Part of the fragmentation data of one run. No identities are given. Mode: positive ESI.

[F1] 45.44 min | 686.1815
149.045 (10)
223.064 (24)
225.043 (15)
281.051 (19)
285.010 (35)
299.062 (29)
341.018 (12)
355.070 (100)
359.029 (23)
361.026 (11)

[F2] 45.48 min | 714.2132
355.037 (66)
371.069 (100)
375.245 (9)
393.229 (8)
429.160 (9)
445.221 (12)
577.519 (25)
578.675 (9)
669.344 (47)
696.402 (8)

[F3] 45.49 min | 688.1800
223.064 (30)
225.046 (18)
281.051 (25)
285.010 (30)
287.007 (20)
299.062 (26)
301.058 (18)
355.070 (96)
356.071 (52)
357.068 (100)

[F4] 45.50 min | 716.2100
184.110 (29)
355.035 (83)
356.062 (58)
357.091 (95)
371.030 (100)
372.086 (63)
373.012 (90)
657.607 (22)
671.308 (39)
698.525 (37)

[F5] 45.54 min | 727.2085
543.484 (14)
544.530 (11)
607.590 (10)
629.550 (57)
667.540 (100)
668.493 (70)
669.432 (7)
681.485 (4)
682.506 (17)
709.526 (9)

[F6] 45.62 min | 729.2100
184.019 (94)
545.526 (24)
630.650 (21)
631.624 (12)
655.537 (12)
669.468 (100)
670.437 (46)
671.311 (12)
710.636 (18)
711.578 (30)

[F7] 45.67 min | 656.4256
443.178 (5)
499.240 (100)
555.303 (60)
611.365 (13)

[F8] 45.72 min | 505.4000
221.094 (24)
281.104 (65)
282.057 (29)
283.073 (84)
417.102 (40)
447.447 (23)
459.470 (27)
460.390 (100)
487.332 (83)
489.121 (25)

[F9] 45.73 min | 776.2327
184.062 (14)
281.018 (17)
355.083 (17)
371.110 (30)
429.109 (27)
445.162 (26)
503.085 (49)
519.225 (14)
741.099 (100)
758.617 (11)

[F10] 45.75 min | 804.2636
184.071 (49)
280.976 (54)
355.013 (50)
371.121 (57)
429.054 (63)
445.091 (36)
503.080 (100)
519.134 (30)
619.555 (47)
741.210 (76)

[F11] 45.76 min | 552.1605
237.034 (100)
503.075 (25)
534.927 (22)

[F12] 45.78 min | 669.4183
431.069 (26)
432.061 (73)
503.210 (16)
504.150 (80)
522.183 (14)
563.083 (24)
564.137 (100)
571.559 (18)
613.277 (33)
624.515 (21)

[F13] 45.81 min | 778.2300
184.002 (100)
281.035 (12)
371.098 (13)
373.124 (12)
431.180 (15)
503.143 (11)
504.102 (12)
505.127 (30)
521.229 (12)
743.211 (86)

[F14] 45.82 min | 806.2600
183.991 (40)
194.993 (17)
505.079 (26)
533.493 (17)
607.509 (100)
621.617 (19)
705.546 (26)
743.078 (45)
787.663 (16)
788.591 (36)

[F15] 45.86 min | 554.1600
100.112 (5)
237.079 (100)
238.080 (28)
239.076 (56)
255.233 (4)

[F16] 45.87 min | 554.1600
237.022 (100)
238.016 (44)
239.036 (74)
491.462 (6)
505.102 (50)
508.691 (5)
509.450 (9)
535.633 (7)
536.901 (47)

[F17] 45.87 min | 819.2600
184.074 (100)
195.002 (65)
211.969 (27)
230.768 (11)
357.864 (10)
414.765 (10)
427.685 (11)
463.220 (90)
571.020 (10)
647.509 (19)

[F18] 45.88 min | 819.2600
463.259 (68)
575.564 (15)
601.613 (16)
602.569 (19)
633.529 (51)
634.575 (100)
647.556 (86)
690.369 (14)
800.741 (18)
801.672 (23)

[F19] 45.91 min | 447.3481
85.118 (15)
99.107 (15)
141.069 (57)
148.993 (14)
289.091 (100)
307.204 (24)

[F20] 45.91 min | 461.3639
85.103 (24)
99.112 (30)
113.068 (5)
141.099 (67)
149.010 (6)
155.090 (48)
289.096 (100)
303.103 (69)
307.151 (29)
321.197 (24)

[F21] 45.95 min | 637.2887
257.045 (5)
313.038 (7)
369.116 (20)
393.029 (10)
449.121 (100)
450.071 (18)
525.280 (13)
581.243 (63)
591.559 (8)
619.493 (7)

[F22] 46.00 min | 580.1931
267.185 (33)
323.205 (23)
517.402 (43)
520.553 (28)
535.246 (100)
561.555 (26)
562.440 (88)
563.392 (41)
564.170 (37)
571.595 (20)

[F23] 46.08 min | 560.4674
451.142 (7)
461.327 (100)
479.308 (9)
497.376 (28)
500.347 (13)
502.275 (12)
503.297 (7)
515.440 (8)
542.489 (48)
543.463 (15)

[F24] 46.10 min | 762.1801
183.982 (16)
355.076 (4)
371.097 (5)
489.105 (7)
505.112 (13)
577.550 (12)
579.078 (17)
621.613 (10)
711.124 (8)
727.107 (100)

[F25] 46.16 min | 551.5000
123.061 (10)
137.131 (8)
151.126 (6)
221.183 (13)
239.174 (100)
469.371 (4)
533.443 (10)

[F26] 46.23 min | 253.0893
123.081 (6)
139.132 (6)
169.016 (8)
193.077 (16)
195.031 (55)
197.131 (10)
207.243 (13)
210.986 (89)
217.195 (28)
235.260 (100)

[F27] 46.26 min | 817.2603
184.073 (100)
185.077 (11)
193.037 (8)

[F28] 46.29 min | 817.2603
183.965 (40)
430.103 (7)
625.611 (16)
631.613 (47)
632.576 (100)
688.457 (10)
757.665 (10)
773.413 (8)
798.665 (28)
799.705 (33)

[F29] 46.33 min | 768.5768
95.086 (5)
184.073 (8)
198.974 (69)
199.978 (5)
216.985 (6)
239.237 (9)
313.274 (16)
489.259 (5)
511.241 (5)
551.504 (100)

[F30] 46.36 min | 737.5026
118.050 (14)
125.000 (7)
184.073 (100)
185.076 (22)
186.077 (19)
565.508 (5)
616.607 (4)
737.510 (8)

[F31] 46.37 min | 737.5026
184.010 (29)
552.627 (40)
565.567 (26)
596.566 (100)
620.586 (40)
674.662 (18)
677.378 (15)
679.626 (18)
692.510 (19)
719.431 (37)

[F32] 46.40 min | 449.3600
85.085 (22)
99.018 (24)
141.050 (66)
142.085 (54)
289.054 (34)
290.156 (100)
291.130 (80)
308.241 (20)
309.121 (24)
431.312 (38)

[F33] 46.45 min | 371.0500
116.968 (15)
195.036 (100)
268.950 (8)
310.997 (11)
329.008 (12)
353.044 (5)
371.055 (6)

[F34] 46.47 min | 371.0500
128.946 (10)
146.992 (12)
194.958 (19)
241.173 (9)
259.088 (40)
294.965 (12)
310.857 (9)
328.947 (100)
353.071 (19)
355.030 (63)

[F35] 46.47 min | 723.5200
146.982 (22)
184.073 (80)
185.077 (19)
186.077 (10)
418.356 (7)
497.741 (7)
540.475 (100)
562.239 (7)
664.468 (40)
717.286 (7)

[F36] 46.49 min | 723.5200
184.056 (13)
540.452 (7)
597.572 (12)
599.725 (6)
625.579 (7)
660.619 (10)
664.467 (100)
688.682 (6)
705.550 (21)
706.601 (26)

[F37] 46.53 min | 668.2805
357.022 (8)
415.067 (8)
431.058 (57)
459.149 (7)
473.098 (24)
503.122 (18)
521.031 (15)
544.446 (7)
563.069 (100)
623.447 (36)

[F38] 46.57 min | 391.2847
71.079 (11)
113.086 (30)
148.935 (98)
166.977 (21)
260.946 (22)
279.112 (100)
373.258 (8)

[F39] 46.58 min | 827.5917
102.055 (100)
184.074 (18)
243.996 (40)
279.268 (10)
305.981 (9)
644.471 (10)
725.453 (8)
767.481 (10)
794.473 (19)
795.475 (10)

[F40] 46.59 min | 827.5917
324.291 (28)
361.275 (16)
496.383 (8)
542.330 (31)
583.536 (100)
767.573 (8)
768.601 (9)
782.501 (31)
809.483 (8)

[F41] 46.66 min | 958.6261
287.007 (16)
599.587 (22)
652.546 (28)
653.567 (100)
702.302 (16)
900.586 (26)
913.071 (17)
914.345 (20)
922.460 (35)
940.766 (72)

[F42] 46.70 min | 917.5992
219.134 (37)
362.086 (20)
470.399 (30)
471.402 (24)
564.471 (32)
732.513 (21)
742.475 (24)
743.524 (22)
799.494 (100)
899.933 (27)

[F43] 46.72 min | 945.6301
219.132 (27)
261.167 (8)
279.143 (22)
362.216 (25)
564.323 (9)
624.455 (100)
725.620 (9)
783.634 (8)
799.627 (11)
927.725 (7)

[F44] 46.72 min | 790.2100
149.044 (6)
164.930 (6)
184.073 (100)
185.077 (11)
355.070 (12)
400.985 (8)
415.038 (8)
418.993 (5)
489.057 (13)
605.549 (14)

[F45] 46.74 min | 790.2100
355.050 (11)
370.998 (10)
489.040 (27)
505.085 (15)
563.137 (7)
579.109 (38)
605.568 (100)
653.102 (8)
711.089 (21)
727.076 (62)

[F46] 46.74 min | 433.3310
98.984 (100)
149.023 (50)
208.953 (10)
210.950 (13)

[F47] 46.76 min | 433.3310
85.059 (27)
127.019 (54)
141.087 (58)
148.970 (19)
275.051 (100)
289.040 (90)
293.161 (29)
307.168 (23)
320.885 (41)
322.887 (23)

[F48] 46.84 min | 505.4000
281.065 (37)
282.086 (21)
283.077 (65)
343.083 (15)
417.090 (29)
431.391 (13)
459.346 (18)
460.356 (100)
487.479 (83)
488.982 (92)

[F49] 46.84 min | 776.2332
146.982 (12)
184.073 (100)
185.077 (4)
593.454 (24)

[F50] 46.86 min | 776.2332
183.957 (21)
355.095 (21)
371.060 (28)
429.112 (24)
445.067 (26)
503.112 (51)
593.514 (18)
717.443 (100)
741.234 (83)
758.574 (29)

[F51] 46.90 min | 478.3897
95.087 (38)
97.065 (49)
100.112 (81)
109.102 (62)
149.024 (100)
161.827 (37)
172.171 (42)
184.074 (54)
366.128 (36)
394.436 (35)

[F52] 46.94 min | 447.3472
85.081 (17)
99.065 (14)
141.043 (69)
148.939 (7)
289.069 (100)
307.139 (31)

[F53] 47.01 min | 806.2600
184.019 (100)
185.057 (18)
195.046 (15)
222.038 (82)
223.090 (14)
505.199 (14)
584.596 (14)
621.610 (14)
704.520 (61)
705.507 (24)

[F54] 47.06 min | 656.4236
443.178 (5)
499.240 (100)
555.303 (65)
611.365 (15)

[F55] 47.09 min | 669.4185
432.222 (38)
433.157 (73)
475.087 (35)
505.171 (41)
563.146 (56)
564.536 (32)
565.301 (63)
611.476 (100)
612.379 (45)
652.773 (43)

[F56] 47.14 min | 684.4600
149.045 (30)
221.084 (42)
225.043 (28)
341.018 (70)
355.070 (81)
359.029 (100)
429.089 (83)
499.240 (48)
555.303 (78)
611.366 (28)

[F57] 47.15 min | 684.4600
220.976 (5)
340.976 (12)
355.009 (19)
429.065 (100)
430.181 (4)
489.104 (4)
577.110 (23)
611.357 (74)
621.379 (4)
666.503 (5)

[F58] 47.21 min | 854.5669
184.018 (100)
610.568 (37)
669.691 (5)
794.596 (5)
809.522 (10)
836.573 (4)

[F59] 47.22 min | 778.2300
183.985 (41)
431.155 (18)
505.134 (33)
606.616 (22)
679.403 (21)
715.652 (17)
718.608 (46)
719.530 (24)
743.203 (100)
760.660 (34)

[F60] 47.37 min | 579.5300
239.209 (35)
240.186 (56)
241.213 (16)
248.211 (16)
265.214 (73)
266.215 (100)
267.220 (50)
322.247 (24)
323.299 (20)
505.551 (28)

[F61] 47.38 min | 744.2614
184.073 (100)
223.062 (4)
237.079 (8)
299.062 (9)
341.018 (11)
355.070 (26)
359.029 (18)
429.087 (6)
560.498 (4)
561.495 (5)

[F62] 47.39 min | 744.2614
281.058 (8)
297.035 (7)
355.076 (28)
371.107 (26)
429.063 (100)
429.691 (6)
445.109 (41)
519.155 (7)
667.073 (43)
681.208 (31)

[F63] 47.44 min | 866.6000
258.081 (31)
580.865 (11)
593.575 (17)
609.560 (35)
681.616 (50)
765.528 (18)
802.284 (8)
803.214 (100)
834.460 (8)
848.707 (17)

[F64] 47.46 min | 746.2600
357.154 (22)
371.128 (21)
373.177 (21)
429.079 (40)
430.140 (45)
431.063 (100)
445.150 (20)
447.143 (36)
669.189 (67)
683.212 (50)

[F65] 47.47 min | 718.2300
357.089 (12)
373.123 (13)
429.075 (30)
430.106 (18)
431.077 (64)
446.097 (12)
447.157 (24)
653.101 (15)
669.096 (100)
683.235 (59)

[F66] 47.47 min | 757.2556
184.004 (55)
185.057 (9)
397.393 (8)
573.486 (21)
653.611 (7)
697.551 (100)
698.562 (91)
699.381 (9)
738.601 (22)
739.503 (38)

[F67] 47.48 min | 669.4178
431.152 (36)
522.285 (29)
564.265 (55)
571.477 (37)
605.574 (33)
611.339 (100)
613.417 (52)
624.420 (79)
651.540 (73)
652.438 (26)

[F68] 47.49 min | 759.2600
184.006 (100)
281.099 (22)
282.152 (12)
341.110 (6)
429.112 (17)
430.167 (12)
503.151 (16)
504.222 (36)
699.546 (7)
741.672 (9)

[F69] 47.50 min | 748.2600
183.996 (31)
357.042 (41)
430.125 (30)
431.066 (100)
432.051 (65)
433.077 (74)
447.130 (45)
449.136 (45)
671.160 (98)
685.167 (92)

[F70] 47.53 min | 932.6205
286.991 (100)
287.994 (14)
305.001 (4)

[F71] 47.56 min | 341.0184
95.075 (8)
267.171 (12)
281.125 (14)
285.213 (22)
295.137 (7)
305.298 (8)
322.333 (12)
323.227 (30)
325.009 (100)
325.971 (7)

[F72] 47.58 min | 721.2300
184.009 (100)
185.060 (16)
431.142 (13)
432.143 (20)
433.107 (15)
434.165 (11)
448.158 (11)
672.182 (44)
686.191 (24)
702.616 (23)

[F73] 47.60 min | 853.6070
324.333 (6)
350.345 (14)
361.256 (10)
387.378 (5)
542.290 (22)
568.377 (9)
609.519 (100)
793.594 (5)
808.579 (26)
853.603 (12)

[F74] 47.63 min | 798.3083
183.987 (20)
578.599 (39)
579.489 (49)
580.550 (100)
581.662 (40)
603.494 (32)
613.647 (29)
625.524 (21)
626.543 (17)
780.461 (26)

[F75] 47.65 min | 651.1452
221.083 (13)
341.360 (49)
355.114 (15)
367.339 (14)
593.140 (21)
594.426 (100)
595.328 (100)
605.696 (17)
632.616 (26)
633.484 (33)

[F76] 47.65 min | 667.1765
99.018 (5)
123.117 (10)
184.072 (9)
311.294 (11)
484.357 (5)
497.324 (6)
509.182 (7)
510.188 (29)
566.253 (10)
622.313 (100)

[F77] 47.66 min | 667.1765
621.304 (14)
622.293 (100)
649.442 (12)

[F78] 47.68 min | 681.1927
162.990 (11)
206.986 (8)
237.033 (100)
311.058 (12)
385.097 (10)
459.129 (11)
662.488 (25)
663.445 (11)

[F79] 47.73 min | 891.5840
219.151 (59)
564.403 (30)
706.641 (64)
793.620 (29)
799.522 (100)
814.529 (19)
828.641 (40)
843.479 (25)
873.401 (95)
874.439 (52)

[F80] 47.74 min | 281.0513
123.047 (6)
151.050 (7)
193.105 (7)
221.121 (13)
223.135 (9)
235.156 (9)
245.244 (24)
245.932 (5)
253.087 (5)
263.234 (100)

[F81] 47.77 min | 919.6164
219.114 (11)
564.276 (7)
579.427 (7)
624.462 (100)
799.602 (10)
901.621 (13)

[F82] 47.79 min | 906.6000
286.923 (16)
341.033 (28)
355.057 (52)
429.083 (100)
430.193 (27)
601.618 (31)
633.618 (15)
870.687 (15)
888.635 (91)
889.760 (59)

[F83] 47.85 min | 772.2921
194.976 (100)
196.068 (13)
578.582 (49)
579.565 (38)
599.606 (11)
600.545 (66)
601.557 (51)
602.556 (16)
754.924 (9)
755.704 (11)

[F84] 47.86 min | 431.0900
98.984 (32)
149.045 (55)
151.042 (18)
326.984 (13)
341.019 (12)
342.019 (14)
343.016 (66)
359.029 (20)
360.030 (18)
361.027 (100)

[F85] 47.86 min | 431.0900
320.915 (8)
341.073 (18)
342.071 (20)
343.023 (100)

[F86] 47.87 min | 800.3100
100.112 (100)
101.116 (9)
184.074 (54)
219.174 (24)
220.178 (5)
234.161 (5)
307.111 (5)
363.181 (19)
364.185 (8)
752.762 (5)

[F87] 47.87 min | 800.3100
184.041 (29)
363.160 (30)
525.345 (31)
581.499 (66)
582.447 (64)
687.478 (24)
743.528 (59)
744.491 (100)
781.682 (27)
782.613 (45)

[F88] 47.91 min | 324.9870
167.170 (15)
265.238 (20)
267.264 (19)
269.197 (16)
279.214 (33)
280.217 (16)
284.118 (12)
295.907 (13)
306.101 (20)
307.209 (100)

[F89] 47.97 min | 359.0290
269.001 (8)
271.072 (14)
275.164 (8)
295.258 (13)
296.227 (22)
313.135 (21)
314.198 (100)
317.046 (18)
341.201 (65)
342.260 (47)

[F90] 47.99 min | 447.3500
141.054 (17)
289.104 (24)
307.166 (8)
431.124 (100)

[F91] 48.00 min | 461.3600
141.134 (51)
148.917 (12)
155.155 (51)
287.237 (4)
289.156 (100)
303.083 (98)
307.093 (23)
321.321 (17)
443.418 (9)
445.123 (96)

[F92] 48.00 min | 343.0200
91.058 (2)
325.988 (18)
326.985 (49)
343.016 (100)

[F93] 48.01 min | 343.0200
211.121 (5)
243.018 (7)
255.200 (6)
297.246 (10)
298.211 (16)
307.333 (6)
325.257 (35)
326.104 (42)
326.970 (100)
328.071 (34)

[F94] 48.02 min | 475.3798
99.064 (56)
113.126 (49)
141.056 (73)
155.055 (57)
289.102 (100)
303.098 (81)
307.147 (81)
317.191 (58)
321.159 (45)
335.152 (59)

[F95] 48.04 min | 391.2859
113.101 (33)
149.012 (100)
166.997 (18)
261.017 (26)
279.134 (92)
373.435 (6)

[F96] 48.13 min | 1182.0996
573.116 (20)
601.064 (41)
673.062 (20)
701.023 (68)
1164.960 (100)

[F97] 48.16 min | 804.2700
183.978 (90)
281.016 (19)
371.086 (26)
429.048 (29)
503.104 (39)
619.574 (36)
620.499 (20)
741.130 (36)
744.522 (100)
745.523 (40)

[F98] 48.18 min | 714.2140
355.062 (54)
371.073 (100)
373.142 (7)
429.111 (4)
507.192 (6)
655.568 (8)
696.133 (6)

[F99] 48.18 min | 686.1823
223.064 (22)
225.043 (11)
281.051 (20)
285.010 (33)
299.062 (27)
355.071 (100)
357.069 (7)
359.028 (10)
360.032 (7)
429.088 (11)

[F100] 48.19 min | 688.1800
355.033 (39)
355.999 (21)
357.006 (45)
371.049 (76)
372.043 (45)
373.034 (100)
431.145 (5)
547.449 (26)
670.432 (5)
671.240 (7)

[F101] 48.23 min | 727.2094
184.078 (9)
543.524 (20)
544.535 (13)
607.747 (10)
629.669 (54)
667.500 (100)
668.489 (72)
681.560 (9)
682.468 (34)
709.573 (19)

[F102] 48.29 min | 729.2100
184.005 (100)
185.037 (24)
615.610 (19)
629.608 (15)
630.708 (22)
631.581 (23)
669.533 (73)
670.492 (28)
671.534 (16)
711.593 (22)

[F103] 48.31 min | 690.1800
184.074 (100)
185.078 (8)
285.009 (8)
286.010 (7)
287.009 (12)
288.004 (6)
301.058 (7)
341.001 (8)
357.068 (9)
359.072 (7)

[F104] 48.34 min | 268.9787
95.086 (1)
97.102 (1)
104.992 (2)
109.101 (1)
123.118 (1)
199.103 (1)
251.200 (2)
252.964 (1)
257.717 (1)
268.979 (100)

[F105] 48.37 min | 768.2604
100.112 (36)
119.014 (4)
133.179 (5)
147.182 (4)
184.074 (100)
198.975 (12)
304.145 (4)
406.740 (4)
577.323 (5)

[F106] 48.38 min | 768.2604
183.956 (34)
551.501 (100)
583.535 (14)
627.560 (83)
669.539 (12)
708.052 (26)
708.700 (18)
709.531 (90)
749.652 (15)
750.647 (48)

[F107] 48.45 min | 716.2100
355.106 (51)
356.080 (34)
357.084 (72)
371.088 (81)
372.009 (81)
373.085 (100)
445.226 (17)
667.253 (23)
681.236 (17)
698.550 (19)

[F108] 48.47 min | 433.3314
98.984 (100)
149.024 (59)
149.045 (7)
151.042 (7)
208.953 (10)
210.950 (14)
345.013 (11)
361.027 (10)
362.026 (5)
363.024 (17)

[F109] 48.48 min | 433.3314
85.081 (30)
127.053 (60)
141.061 (68)
275.112 (100)
289.052 (89)
293.156 (29)
307.183 (24)
320.926 (37)
322.908 (29)
345.034 (31)

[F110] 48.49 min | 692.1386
184.073 (30)
692.138 (100)

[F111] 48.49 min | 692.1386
183.953 (100)
357.090 (17)
358.099 (16)
359.084 (20)
372.096 (11)
373.058 (39)
374.097 (30)
375.100 (34)
376.095 (16)
377.071 (9)

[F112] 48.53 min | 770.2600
183.998 (60)
386.288 (42)
518.148 (22)
597.395 (20)
627.590 (28)
629.599 (59)
710.452 (100)
711.465 (93)
751.741 (55)
752.555 (89)

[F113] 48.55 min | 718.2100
184.044 (35)
356.120 (25)
357.074 (48)
371.141 (18)
372.236 (26)
373.042 (100)
374.146 (34)
375.148 (43)
669.099 (42)
683.227 (18)

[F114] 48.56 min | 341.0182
267.195 (19)
281.231 (27)
285.284 (40)
295.101 (18)
299.142 (17)
322.273 (22)
323.272 (64)
324.221 (20)
324.940 (100)
325.927 (48)

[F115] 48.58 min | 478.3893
95.086 (58)
100.112 (77)
109.101 (44)
113.060 (43)
123.080 (59)
149.023 (100)
156.175 (44)
184.072 (86)
194.112 (48)
341.010 (47)

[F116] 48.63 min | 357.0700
114.957 (11)
133.023 (4)
227.166 (5)
245.038 (24)
266.949 (29)
267.969 (14)
268.962 (100)
287.050 (5)
339.362 (10)
341.173 (4)

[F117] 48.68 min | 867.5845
565.068 (15)
566.119 (21)
607.611 (17)
682.616 (61)
782.548 (36)
788.181 (16)
803.547 (16)
804.256 (100)
809.640 (13)
849.667 (33)

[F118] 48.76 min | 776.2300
184.049 (33)
281.075 (36)
371.066 (46)
429.130 (30)
445.195 (32)
503.138 (62)
591.548 (44)
740.458 (34)
741.293 (100)
758.644 (33)

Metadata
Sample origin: Mus musculus
MS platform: LTQ Orbitrap Velos
Time: 2 days
Material: lung
Treatment: mock infection (PBS)
Method: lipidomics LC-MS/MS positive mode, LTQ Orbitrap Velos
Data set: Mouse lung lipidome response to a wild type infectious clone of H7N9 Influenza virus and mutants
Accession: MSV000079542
